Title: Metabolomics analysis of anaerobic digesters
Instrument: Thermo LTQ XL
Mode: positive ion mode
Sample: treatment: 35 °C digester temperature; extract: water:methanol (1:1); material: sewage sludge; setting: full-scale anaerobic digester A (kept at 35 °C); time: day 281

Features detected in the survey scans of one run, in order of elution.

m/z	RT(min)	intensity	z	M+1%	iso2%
367.069	10.63	2.4e4	-	-	-
239.053	10.63	1.3e4	-	-	-
366.076	10.64	7.8e4	-	-	-
239.112	10.64	6.7e4	-	-	-
611.081	10.64	6.3e4	-	-	-
106.996	10.64	3.4e4	-	-	-
286.970	10.64	1.6e4	-	-	-
204.967	10.64	1.6e4	-	-	-
81.988	10.64	1.3e4	-	-	-
529.078	10.66	1.2e5	1	18	-
82.026	10.66	9.1e4	-	-	-
693.086	10.66	2.7e4	-	-	-
134.018	10.66	1.5e4	-	-	-
164.948	10.66	1.5e4	-	-	-
186.976	10.67	2.5e4	-	-	-
490.962	10.67	2.1e4	-	-	-
330.061	10.67	1.7e4	-	-	-
268.870	10.67	1.5e4	-	-	-
268.992	10.70	8.3e4	-	-	-
271.002	10.70	5.1e4	-	-	-
268.990	10.70	4.9e4	-	-	-
331.077	10.70	2.8e4	-	-	-
325.071	10.70	2.7e4	-	-	-
268.981	10.70	2.2e4	-	-	-
288.120	10.70	9.2e3	-	-	-
93.809	10.72	1.6e4	-	-	-
140.001	10.72	1.3e4	-	-	-
353.005	10.73	2.9e4	-	-	-
66.149	10.73	1.9e4	-	-	-
761.017	10.75	3.5e4	-	-	-
408.960	10.75	2.3e4	-	-	-
326.957	10.76	3.7e4	-	-	-
326.067	10.76	3.4e4	-	-	-
268.975	10.76	3.1e4	-	-	-
186.980	10.76	3.0e4	-	-	-
186.980	10.78	2.6e4	-	-	-
268.984	10.78	2.6e4	-	-	-
60.044	10.79	2.6e5	-	-	-
679.014	10.79	6.1e4	-	-	-
374.963	10.79	2.7e4	-	-	-
81.987	10.79	1.3e4	-	-	-
270.001	10.80	3.5e5	-	-	-
146.018	10.80	2.9e5	-	-	-
597.009	10.80	1.4e5	-	-	-
268.993	10.80	1.1e5	-	-	-
515.006	10.82	3.3e5	1	15	-
352.005	10.82	1.4e5	-	-	-
269.006	10.82	5.9e4	-	-	-
448.978	10.82	3.6e4	-	-	-
254.983	10.83	2.4e4	-	-	-
165.010	10.83	2.2e4	-	-	-
171.149	10.83	2.1e4	-	-	-
392.095	10.83	2.1e4	-	-	-
419.276	10.83	1.4e4	-	-	-
311.094	10.83	1.3e4	-	-	-
308.090	10.85	3.5e4	-	-	-
82.026	10.86	8.9e4	-	-	-
406.073	10.86	2.0e4	-	-	-
270.072	10.86	9.6e3	-	-	-
292.959	10.88	4.7e4	-	-	-
82.945	10.88	3.5e4	-	-	-
268.978	10.88	3.4e4	-	-	-
426.987	10.88	3.0e4	-	-	-
65.012	10.88	2.9e4	-	-	-
490.962	10.88	2.5e4	-	-	-
286.970	10.88	2.1e4	-	-	-
344.167	10.88	1.6e4	-	-	-
366.975	10.89	9.6e4	-	-	-
310.100	10.89	2.1e4	-	-	-
99.360	10.89	1.5e4	-	-	-
62.981	10.91	2.7e4	-	-	-
186.973	10.91	1.7e4	-	-	-
244.954	10.92	1.1e5	-	-	-
410.929	10.92	4.3e4	-	-	-
186.983	10.92	3.0e4	-	-	-
597.171	10.92	2.8e4	-	-	-
61.310	10.92	2.3e4	-	-	-
574.935	10.92	1.6e4	-	-	-
187.000	10.93	9.2e4	-	-	-
658.090	10.93	2.6e4	-	-	-
413.083	10.93	2.2e4	-	-	-
60.044	10.95	2.9e5	-	-	-
328.926	10.95	1.0e5	-	-	-
142.938	10.96	2.7e5	-	-	-
164.920	10.98	2.2e5	-	-	-
492.932	10.98	2.8e4	-	-	-
530.981	10.98	2.1e4	-	-	-
156.042	10.98	2.1e4	-	-	-
121.974	10.98	1.9e4	-	-	-
62.060	10.98	1.4e4	-	-	-
246.923	10.99	1.3e5	-	-	-
80.948	10.99	1.2e5	-	-	-
128.953	10.99	5.7e4	-	-	-
104.977	10.99	4.2e4	-	-	-
180.894	10.99	2.1e4	-	-	-
254.982	10.99	1.6e4	-	-	-
598.013	10.99	1.6e4	-	-	-
258.131	11.01	4.3e4	-	-	-
325.073	11.01	4.3e4	-	-	-
576.086	11.01	4.1e4	-	-	-
219.017	11.01	2.1e4	-	-	-
118.086	11.01	1.7e4	-	-	-
268.984	11.01	1.6e4	-	-	-
183.965	11.02	1.7e4	-	-	-
82.945	11.04	4.7e4	-	-	-
101.070	11.04	1.5e4	-	-	-
194.617	11.04	1.3e4	-	-	-
450.649	11.05	8.0e4	-	-	-
308.101	11.05	6.6e4	-	-	-
246.951	11.05	2.7e4	-	-	-
508.990	11.05	2.3e4	-	-	-
285.975	11.05	2.1e4	-	-	-
262.897	11.05	1.8e4	-	-	-
186.991	11.07	8.4e4	-	-	-
226.988	11.07	6.1e4	-	-	-
162.950	11.07	4.7e4	-	-	-
187.004	11.07	3.6e4	-	-	-
367.979	11.07	1.5e4	-	-	-
80.948	11.08	1.3e5	-	-	-
74.096	11.08	3.1e4	-	-	-
288.117	11.08	2.3e4	-	-	-
158.912	11.08	1.7e4	-	-	-
453.633	11.08	1.6e4	-	-	-
443.627	11.08	1.5e4	-	-	-
158.996	11.08	1.2e4	-	-	-
413.084	11.09	2.5e4	-	-	-
187.009	11.09	1.7e4	-	-	-
186.981	11.09	1.4e4	-	-	-
364.091	11.09	1.3e4	-	-	-
65.012	11.11	1.5e4	-	-	-
115.086	11.11	1.1e4	-	-	-
451.646	11.12	2.0e4	-	-	-
121.969	11.12	1.8e4	-	-	-
392.095	11.12	1.8e4	-	-	-
615.183	11.14	3.7e4	-	-	-
308.087	11.14	2.9e4	-	-	-
414.077	11.14	2.5e4	-	-	-
104.976	11.14	1.9e4	-	-	-
344.984	11.15	8.1e4	-	-	-
286.970	11.15	2.6e4	-	-	-
268.976	11.15	1.5e4	-	-	-
93.809	11.15	1.0e4	-	-	-
146.018	11.17	1.6e5	-	-	-
287.116	11.17	1.5e5	-	-	-
286.118	11.17	6.0e4	-	-	-
463.625	11.17	3.5e4	2	58	-
308.106	11.17	2.8e4	-	-	-
106.971	11.17	2.5e4	-	-	-
484.123	11.17	2.0e4	-	-	-
286.121	11.17	1.9e4	-	-	-
173.788	11.17	1.8e4	-	-	-
535.085	11.17	1.5e4	-	-	-
114.091	11.17	1.2e4	-	-	-
412.080	11.18	3.2e5	-	-	-
494.083	11.18	1.2e5	1	18	-
186.992	11.18	7.8e4	-	-	-
332.073	11.18	5.5e4	-	-	-
165.109	11.18	2.7e4	-	-	-
268.102	11.18	1.5e4	-	-	-
309.098	11.20	2.9e5	1	11	9
390.099	11.20	2.6e5	-	-	-
262.981	11.20	1.1e5	-	-	-
392.097	11.20	9.1e3	-	-	-
452.635	11.21	5.4e4	-	-	-
308.088	11.21	4.2e4	-	-	-
483.621	11.21	3.2e4	-	-	-
451.150	11.21	2.9e4	-	-	-
371.079	11.21	2.6e4	-	-	-
203.972	11.21	2.1e4	-	-	-
286.106	11.21	2.1e4	-	-	-
106.086	11.23	1.2e4	-	-	-
460.622	11.24	1.8e4	-	-	-
186.975	11.24	1.4e4	-	-	-
593.201	11.26	1.8e5	1	21	13
524.623	11.26	3.1e4	-	-	-
375.250	11.26	2.5e4	-	-	-
330.060	11.26	2.1e4	-	-	-
99.360	11.26	9.7e3	-	-	-
326.065	11.27	3.9e4	-	-	-
391.102	11.27	2.3e4	-	-	-
388.036	11.27	1.6e4	-	-	-
107.966	11.27	1.5e4	-	-	-
118.086	11.27	1.0e4	-	-	-
158.012	11.27	8.8e3	-	-	-
453.137	11.30	2.6e4	-	-	-
122.964	11.30	2.5e4	-	-	-
161.092	11.30	9.6e3	-	-	-
325.072	11.31	4.8e4	-	-	-
74.096	11.31	4.3e4	-	-	-
268.977	11.31	1.4e4	-	-	-
105.002	11.31	1.3e4	-	-	-
331.081	11.33	5.8e4	-	-	-
82.026	11.33	4.6e4	-	-	-
104.998	11.33	1.9e4	-	-	-
213.090	11.33	1.3e4	-	-	-
201.026	11.33	1.0e4	-	-	-
262.925	11.33	9.1e3	-	-	-
345.987	11.33	7.7e3	-	-	-
426.987	11.34	3.4e4	-	-	-
123.092	11.34	1.9e4	-	-	-
65.012	11.34	1.7e4	-	-	-
389.213	11.34	1.6e4	-	-	-
289.113	11.34	1.5e4	-	-	-
279.159	11.34	1.5e4	-	-	-
330.062	11.34	1.4e4	-	-	-
308.105	11.36	1.9e4	-	-	-
77.070	11.36	1.5e4	-	-	-
80.948	11.37	7.8e4	-	-	-
299.043	11.37	2.1e4	-	-	-
308.079	11.37	1.4e4	-	-	-
609.175	11.39	5.3e4	-	-	-
448.980	11.39	1.9e4	-	-	-
391.103	11.39	1.6e4	-	-	-
367.978	11.39	8.8e3	-	-	-
326.067	11.40	3.9e4	-	-	-
268.097	11.40	3.2e4	-	-	-
308.933	11.40	1.3e4	-	-	-
286.106	11.43	2.3e4	-	-	-
368.051	11.43	1.4e4	-	-	-
107.966	11.43	9.3e3	-	-	-
428.054	11.46	3.1e4	-	-	-
392.095	11.46	1.4e4	-	-	-
60.044	11.47	3.8e5	-	-	-
284.972	11.47	2.6e5	-	-	-
165.109	11.47	4.2e4	-	-	-
382.949	11.47	1.7e4	-	-	-
286.098	11.47	1.2e4	-	-	-
78.955	11.49	1.3e4	-	-	-
164.948	11.52	1.5e4	-	-	-
164.029	11.52	1.0e4	-	-	-
204.967	11.53	2.7e4	-	-	-
242.961	11.53	1.6e4	-	-	-
158.912	11.53	1.5e4	-	-	-
77.071	11.53	1.5e4	-	-	-
286.128	11.55	1.4e4	-	-	-
279.159	11.55	1.4e4	-	-	-
308.082	11.55	1.1e4	-	-	-
559.344	11.55	1.1e4	-	-	-
345.169	11.55	9.5e3	-	-	-
222.152	11.55	8.7e3	-	-	-
308.101	11.56	4.6e4	-	-	-
366.054	11.56	3.2e4	-	-	-
331.080	11.56	2.6e4	-	-	-
288.117	11.56	1.9e4	-	-	-
308.079	11.56	1.0e4	-	-	-
391.224	11.56	1.0e4	-	-	-
510.057	11.56	9.0e3	-	-	-
286.106	11.58	3.3e4	-	-	-
268.095	11.58	3.2e4	-	-	-
164.113	11.58	1.7e4	-	-	-
331.073	11.58	1.4e4	-	-	-
243.288	11.58	1.0e4	-	-	-
73.707	11.58	8.2e3	-	-	-
76.503	11.59	9.8e3	-	-	-
260.927	11.61	2.9e4	-	-	-
82.945	11.61	2.0e4	-	-	-
178.924	11.61	1.5e4	-	-	-
153.063	11.61	1.1e4	-	-	-
148.060	11.62	3.2e4	-	-	-
331.081	11.62	2.3e4	-	-	-
286.123	11.62	2.0e4	-	-	-
332.074	11.62	1.7e4	-	-	-
452.634	11.62	1.7e4	-	-	-
464.306	11.62	1.2e4	-	-	-
326.067	11.64	5.2e4	-	-	-
165.109	11.64	4.5e4	-	-	-
300.946	11.65	5.5e4	-	-	-
268.098	11.65	3.4e4	-	-	-
308.086	11.65	3.1e4	-	-	-
310.099	11.65	2.7e4	-	-	-
386.072	11.65	1.9e4	-	-	-
216.063	11.65	1.9e4	-	-	-
451.149	11.65	1.8e4	-	-	-
98.918	11.65	1.5e4	-	-	-
286.102	11.65	1.4e4	-	-	-
442.961	11.65	1.2e4	-	-	-
346.051	11.67	7.8e4	-	-	-
406.072	11.67	4.3e4	-	-	-
62.981	11.67	1.1e4	-	-	-
144.927	11.68	2.1e4	-	-	-
64.030	11.68	1.5e4	-	-	-
105.023	11.68	1.3e4	-	-	-
122.945	11.70	1.2e4	-	-	-
391.284	11.70	1.1e4	-	-	-
180.987	11.71	6.5e4	-	-	-
165.113	11.71	5.9e4	-	-	-
268.103	11.71	2.8e4	-	-	-
308.088	11.71	2.1e4	-	-	-
114.091	11.71	1.9e4	-	-	-
78.955	11.71	1.7e4	-	-	-
136.940	11.72	3.6e5	-	-	-
326.067	11.74	6.0e4	-	-	-
138.938	11.74	3.9e4	-	-	-
220.941	11.74	2.0e4	-	-	-
82.026	11.75	3.1e4	-	-	-
244.954	11.75	1.8e4	-	-	-
286.128	11.75	1.4e4	-	-	-
246.951	11.75	8.1e3	-	-	-
218.943	11.77	9.1e4	-	-	-
288.116	11.77	2.7e4	-	-	-
217.061	11.78	7.3e4	-	-	-
360.958	11.78	3.8e4	-	-	-
239.043	11.78	2.0e4	-	-	-
170.128	11.78	1.9e4	-	-	-
146.093	11.78	1.3e4	-	-	-
286.970	11.78	1.2e4	-	-	-
240.109	11.78	1.2e4	-	-	-
65.012	11.78	1.1e4	-	-	-
195.079	11.80	1.9e5	-	-	-
362.025	11.80	1.5e4	-	-	-
212.106	11.81	2.6e4	-	-	-
104.990	11.83	6.7e4	-	-	-
286.107	11.83	6.0e4	-	-	-
286.120	11.83	5.3e4	-	-	-
308.089	11.83	3.2e4	-	-	-
164.107	11.83	2.5e4	-	-	-
233.035	11.84	3.1e4	-	-	-
101.070	11.84	2.0e4	-	-	-
76.075	11.86	1.6e4	-	-	-
311.095	11.86	1.5e4	-	-	-
255.017	11.86	1.4e4	-	-	-
246.206	11.86	1.2e4	-	-	-
214.083	11.87	1.4e4	-	-	-
114.893	11.87	1.0e4	-	-	-
136.940	11.89	4.0e5	-	-	-
96.921	11.89	5.2e4	-	-	-
104.995	11.89	1.7e4	-	-	-
366.975	11.90	2.7e4	-	-	-
98.918	11.90	2.0e4	-	-	-
243.287	11.90	1.1e4	-	-	-
166.016	11.90	9.5e3	-	-	-
121.974	11.90	9.0e3	-	-	-
611.171	11.92	1.5e4	-	-	-
120.962	11.92	7.6e3	-	-	-
203.972	11.93	1.3e4	-	-	-
146.018	11.95	4.1e4	-	-	-
288.117	11.95	2.7e4	-	-	-
507.328	11.95	2.7e4	-	-	-
162.950	11.95	1.1e4	-	-	-
194.615	11.95	9.8e3	-	-	-
458.347	11.96	1.1e4	-	-	-
120.968	11.97	2.0e4	-	-	-
121.969	11.97	1.9e4	-	-	-
62.981	11.97	1.2e4	-	-	-
370.295	11.97	7.8e3	-	-	-
112.895	12.00	2.0e4	-	-	-
192.141	12.02	7.2e4	1	14	-
81.987	12.02	6.3e4	-	-	-
178.125	12.02	4.2e4	-	-	-
82.026	12.02	2.6e4	-	-	-
76.075	12.02	1.7e4	-	-	-
165.109	12.03	5.0e4	-	-	-
80.947	12.03	3.4e4	-	-	-
331.081	12.05	2.1e4	-	-	-
289.113	12.05	1.9e4	-	-	-
151.096	12.05	1.3e4	-	-	-
74.096	12.06	6.7e4	-	-	-
268.097	12.06	4.9e4	-	-	-
324.064	12.06	2.5e4	-	-	-
451.646	12.06	2.1e4	-	-	-
222.151	12.06	1.6e4	-	-	-
450.648	12.08	9.0e4	-	-	-
326.067	12.08	9.0e4	-	-	-
458.635	12.08	5.2e4	-	-	-
610.177	12.08	1.8e4	-	-	-
593.703	12.08	1.4e4	-	-	-
420.280	12.08	1.0e4	-	-	-
146.093	12.08	9.5e3	-	-	-
136.940	12.09	3.8e5	-	-	-
325.072	12.09	1.0e5	-	-	-
88.075	12.09	8.8e4	-	-	-
80.948	12.09	2.8e4	-	-	-
286.099	12.11	1.7e4	-	-	-
594.203	12.12	4.0e4	-	-	-
471.354	12.12	1.4e4	-	-	-
150.094	12.12	9.5e3	-	-	-
269.099	12.12	9.1e3	-	-	-
106.971	12.12	8.0e3	-	-	-
609.175	12.14	6.1e4	-	-	-
449.216	12.14	3.1e4	-	-	-
345.170	12.14	3.0e4	-	-	-
551.354	12.14	1.5e4	-	-	-
60.063	12.14	1.5e4	-	-	-
391.283	12.14	1.3e4	-	-	-
164.116	12.14	1.3e4	-	-	-
265.111	12.14	1.2e4	-	-	-
286.254	12.14	9.1e3	-	-	-
136.940	12.15	3.8e5	-	-	-
170.128	12.15	3.4e4	-	-	-
165.109	12.17	6.4e4	-	-	-
286.097	12.17	1.9e4	-	-	-
217.104	12.17	1.4e4	-	-	-
98.918	12.18	1.5e4	-	-	-
164.105	12.20	1.9e4	-	-	-
464.306	12.20	9.3e3	-	-	-
346.170	12.20	7.3e3	-	-	-
382.028	12.23	2.7e4	-	-	-
601.688	12.23	1.5e4	-	-	-
402.047	12.23	1.5e4	-	-	-
508.331	12.23	1.3e4	-	-	-
